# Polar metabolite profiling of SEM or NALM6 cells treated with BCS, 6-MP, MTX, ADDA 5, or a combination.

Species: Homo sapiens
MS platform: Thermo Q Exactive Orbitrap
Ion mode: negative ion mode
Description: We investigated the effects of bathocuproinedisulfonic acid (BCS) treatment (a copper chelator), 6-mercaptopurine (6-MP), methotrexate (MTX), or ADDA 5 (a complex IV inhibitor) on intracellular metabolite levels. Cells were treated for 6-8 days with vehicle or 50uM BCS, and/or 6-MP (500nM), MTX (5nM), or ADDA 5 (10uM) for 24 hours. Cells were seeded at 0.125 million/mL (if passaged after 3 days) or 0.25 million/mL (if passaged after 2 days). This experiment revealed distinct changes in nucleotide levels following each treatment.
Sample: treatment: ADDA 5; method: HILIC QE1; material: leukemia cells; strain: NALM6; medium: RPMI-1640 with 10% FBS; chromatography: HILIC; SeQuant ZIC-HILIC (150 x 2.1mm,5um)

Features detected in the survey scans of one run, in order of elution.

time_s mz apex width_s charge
832 335.008 7.7e5 4 -
832 232.925 6.0e5 3 -
837 213.999 6.4e6 7 1
837 175.025 6.2e6 11 1
837 135.030 5.4e6 21 -
837 129.019 3.9e6 7 1
837 335.017 3.6e6 3 1
837 145.014 3.6e6 7 1
837 306.986 3.5e6 3 1
837 173.104 3.0e6 11 1
837 170.009 2.8e6 7 1
837 169.992 2.8e6 18 -
837 138.020 2.8e6 28 -
837 182.010 2.8e6 43 1
837 105.019 2.7e6 7 1
837 127.004 2.4e6 8 -
837 229.977 2.1e6 3 1
837 185.987 1.7e6 7 1
837 172.958 1.7e6 11 -
837 183.113 1.3e6 11 -
837 251.016 1.2e6 4 -
837 123.999 1.2e6 23 -
837 136.040 1.2e6 8 1
837 115.004 1.1e6 7 -
837 110.025 1.1e6 34 -
837 122.025 1.0e6 10 -
837 165.040 8.7e5 7 -
837 364.991 8.4e5 3 1
837 293.176 8.1e5 3 1
837 117.019 7.7e5 5 -
837 194.906 7.6e5 5 -
837 127.999 7.4e5 7 -
837 257.982 7.4e5 4 1
837 255.233 7.3e5 10 -
837 134.047 7.1e5 38 -
837 126.020 7.0e5 10 -
837 109.041 6.9e5 31 -
837 116.929 6.9e5 7 -
837 142.999 6.4e5 7 -
837 335.008 6.4e5 3 -
837 382.965 6.1e5 3 1
837 442.932 5.9e5 3 1
837 123.009 5.6e5 11 -
837 200.998 5.3e5 7 -
837 124.017 5.3e5 11 -
837 103.004 5.1e5 5 -
837 173.009 5.1e5 7 -
837 163.025 4.7e5 5 -
837 152.989 4.6e5 36 1
837 168.984 4.5e5 7 -
837 153.031 4.4e5 7 -
837 562.971 4.4e5 3 1
837 169.014 4.2e5 11 -
837 295.885 4.1e5 3 -
844 198.990 1.5e6 25 1
844 199.983 8.6e5 28 1
844 212.075 4.3e5 25 -
844 197.003 4.1e5 30 -
846 88.988 2.2e6 8 -
846 251.016 8.9e5 7 -
846 76.970 6.8e5 8 -
846 161.009 5.8e5 8 -
846 163.025 5.6e5 8 -
846 254.016 5.6e5 6 -
846 95.980 5.2e5 8 -
847 191.020 1.3e6 8 -
847 80.965 1.3e6 8 -
847 88.004 1.1e6 23 -
847 111.009 1.0e6 16 -
847 101.024 1.0e6 23 -
847 87.009 9.6e5 8 -
847 96.970 5.9e5 8 -
854 94.981 7.0e6 5 -
854 75.009 7.5e5 7 -
854 136.040 7.1e5 21 -
854 166.015 6.5e5 23 -
854 254.016 5.0e5 5 -
855 213.999 6.6e6 20 1
855 135.030 4.7e6 11 -
855 170.010 2.3e6 11 -
855 306.986 2.1e6 3 1
855 229.977 1.7e6 7 1
855 106.996 1.1e6 7 -
855 116.929 1.1e6 7 -
859 129.019 3.4e6 8 -
859 251.016 6.7e5 5 1
860 147.030 3.9e6 15 1
860 99.009 1.1e6 15 -
860 117.019 1.0e6 15 1
860 129.031 8.1e5 8 1
860 86.025 4.6e5 8 -
860 98.025 4.5e5 8 -
862 83.025 5.8e5 8 -
862 85.004 5.1e5 7 -
862 103.004 4.8e5 7 -
865 335.017 1.1e6 5 -
869 306.986 2.6e6 4 -
869 229.977 1.3e6 10 -
875 154.015 5.8e6 29 1
875 105.019 2.7e6 7 -
875 229.977 2.2e6 3 1
875 127.004 1.6e6 13 -
875 185.987 1.4e6 13 -
875 251.016 9.2e5 3 -
875 155.000 4.2e5 15 -
877 215.003 7.7e5 46 -
878 254.016 4.8e5 3 -
882 111.009 1.0e6 21 -
882 254.016 4.7e5 14 -
883 306.986 2.7e6 3 -
883 335.017 2.5e6 3 1
883 83.025 4.9e5 24 -
885 88.988 2.0e6 13 -
887 275.014 5.1e5 5 1
888 129.019 3.4e6 44 1
888 105.019 2.6e6 10 1
888 136.040 1.0e6 64 -
888 88.004 9.8e5 24 -
888 75.009 8.4e5 24 -
888 96.970 5.9e5 21 -
891 147.030 3.7e6 28 1
891 381.970 2.7e6 11 -
891 390.032 1.7e6 11 1
891 80.965 1.2e6 21 -
891 117.019 1.1e6 11 -
891 89.025 9.6e5 18 -
891 101.025 9.5e5 47 -
891 257.982 7.5e5 6 -
891 137.036 5.8e5 26 -
891 322.981 5.3e5 7 -
891 74.025 4.9e5 21 -
891 98.025 4.6e5 24 -
891 85.030 4.2e5 24 -
893 170.010 3.7e6 23 -
893 127.004 1.5e6 29 1
893 106.996 1.2e6 21 -
893 194.906 9.2e5 23 -
893 155.000 5.0e5 11 -
898 306.986 2.2e6 3 -
898 111.009 1.1e6 29 -
900 191.020 1.6e6 18 -
900 251.016 1.2e6 3 -
900 254.016 6.7e5 4 -
904 378.988 6.5e6 15 1
904 88.988 1.8e6 10 -
904 291.009 6.2e5 3 -
904 229.977 6.2e5 4 -
904 410.989 5.1e5 4 1
908 83.025 5.0e5 16 -
909 335.008 8.2e5 7 -
909 168.984 6.6e5 15 -
909 257.982 6.3e5 11 -
909 215.977 5.7e5 31 -
909 167.976 4.9e5 16 -
909 212.974 4.7e5 16 -
909 183.971 4.3e5 16 -
911 412.955 5.5e6 11 1
911 306.986 2.4e6 11 -
911 426.955 2.1e6 13 1
911 335.017 2.0e6 13 1
911 366.970 1.7e6 11 1
911 322.981 1.1e6 11 -
911 396.961 9.7e5 11 -
911 364.991 8.6e5 11 -
911 293.176 7.1e5 11 1
911 432.942 4.6e5 11 1
911 410.932 4.5e5 11 -
913 255.233 1.0e6 13 -
914 135.030 5.6e6 78 -
914 88.004 9.9e5 15 -
914 89.025 9.7e5 16 -
914 275.014 5.1e5 11 -
914 98.025 4.6e5 16 -
914 74.025 4.4e5 16 -
916 105.019 2.5e6 11 1
916 169.992 2.1e6 18 -
916 88.988 1.7e6 7 -
916 214.985 8.5e5 29 -
917 75.009 8.0e5 18 -
917 129.031 7.3e5 15 -
926 128.035 6.5e6 113 -
926 88.988 1.8e6 44 -
926 116.929 1.3e6 11 -
926 80.965 1.0e6 113 -
926 89.025 8.4e5 10 -
929 127.004 1.3e6 31 -
947 389.476 2.2e6 23 2
947 136.040 8.0e5 77 -
948 779.959 1.3e6 31 1
948 390.474 5.0e5 16 2
953 363.978 6.4e6 20 1
960 127.004 1.2e6 78 -
960 116.929 1.2e6 16 -
968 88.988 1.3e6 16 -
971 116.929 1.4e6 13 -
993 425.972 1.2e6 21 1
994 106.996 1.2e6 54 -
996 401.960 1.7e6 16 1
996 408.999 5.3e5 25 -
998 105.019 2.1e6 21 -
998 158.976 6.2e5 21 -
999 88.988 1.3e6 26 -
1004 116.929 1.4e6 28 -
1006 117.019 7.5e5 25 -
1006 111.009 7.3e5 21 -
1014 88.988 1.2e6 15 -
1020 116.929 1.4e6 11 -
1022 105.019 2.1e6 15 -
1027 117.019 8.0e5 23 -
1030 88.988 1.1e6 20 -
1032 127.004 1.0e6 8 -
1035 116.929 1.5e6 7 -
